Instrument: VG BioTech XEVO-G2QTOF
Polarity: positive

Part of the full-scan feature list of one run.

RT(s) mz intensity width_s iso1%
659 669.277 3.4e2 10 -
659 235.134 2.1e2 13 -
659 104.107 2.1e2 6 -
659 723.474 1.8e2 10 -
659 533.343 1.6e2 10 -
661 607.268 6.6e2 11 -
661 169.084 4.3e2 16 -
661 354.414 2.7e2 11 -
661 136.021 2.2e2 10 -
661 187.126 2.1e2 12 -
661 258.127 1.9e2 9 -
661 723.458 1.7e2 14 -
662 171.149 5.7e2 19 -
662 622.308 2.0e2 9 -
662 152.105 1.3e2 18 -
662 683.308 1.3e2 14 -
663 235.181 3.1e2 16 -
663 140.105 2.3e2 17 -
663 641.245 1.4e2 7 -
665 703.267 2.8e2 11 -
665 142.099 1.8e2 23 -
665 195.126 1.3e2 22 -
666 1245.548 7.5e2 7 -
666 607.260 6.9e2 14 -
666 687.269 6.1e2 8 -
666 281.127 2.9e2 4 -
666 685.245 2.3e2 8 -
666 635.252 2.3e2 14 -
666 284.329 1.5e2 10 -
668 612.266 4.2e2 10 -
668 198.147 2.3e2 25 -
669 273.632 6.1e2 10 -
669 236.141 1.9e2 9 -
669 311.656 1.3e2 8 -
671 642.263 6.3e2 8 -
671 607.247 3.8e2 18 -
673 662.234 2.0e2 11 -
674 599.414 6.7e2 12 48
674 631.222 4.8e2 8 -
674 354.410 4.1e2 39 27
674 153.139 3.2e2 18 -
674 615.412 1.5e2 14 -
674 662.421 1.3e2 8 -
676 254.156 3.3e2 23 -
676 299.703 2.2e2 8 -
676 365.175 1.8e2 8 -
676 242.280 1.7e2 21 -
676 124.081 1.4e2 12 -
677 226.182 6.3e2 22 -
677 146.979 4.4e2 77 -
677 198.151 3.6e2 13 -
677 234.963 2.1e2 23 -
677 641.303 1.6e2 11 -
678 104.105 6.0e2 10 -
678 422.302 5.9e2 7 -
678 504.292 2.8e2 22 -
678 530.316 2.0e2 8 -
678 70.065 1.5e2 24 -
678 365.158 1.4e2 13 -
680 184.133 7.5e2 10 -
680 226.178 6.4e2 44 -
680 130.156 3.2e2 6 -
680 202.181 2.9e2 21 -
680 587.328 2.6e2 14 -
680 637.281 2.4e2 5 -
680 532.325 2.2e2 12 -
680 182.189 2.1e2 8 -
680 191.961 1.9e2 12 -
681 225.169 7.7e2 19 -
681 169.085 4.2e2 7 -
681 200.165 3.8e2 29 -
681 236.144 2.8e2 7 -
681 469.259 2.6e2 12 -
681 140.108 2.1e2 7 -
682 621.258 6.1e2 10 -
682 605.280 5.1e2 12 -
682 189.960 1.7e2 23 -
682 347.185 1.4e2 20 -
682 656.294 1.4e2 15 -
683 656.265 5.7e2 8 -
683 672.265 1.4e2 7 -
683 199.181 1.3e2 24 -
685 693.234 4.7e2 7 -
685 673.294 3.6e2 8 -
685 671.284 3.1e2 14 -
688 677.251 1.9e2 6 -
688 241.163 1.9e2 9 -
689 251.186 1.7e2 13 -
689 202.177 1.6e2 12 -
689 659.238 1.6e2 10 -
690 541.222 2.9e2 25 -
690 534.331 1.9e2 8 -
690 556.328 1.8e2 8 -
691 512.305 7.5e2 9 69
691 523.855 4.5e2 11 -
691 468.280 2.4e2 3 -
691 240.165 2.2e2 6 -
691 469.250 1.6e2 9 -
691 471.312 1.5e2 12 -
691 103.129 1.4e2 13 -
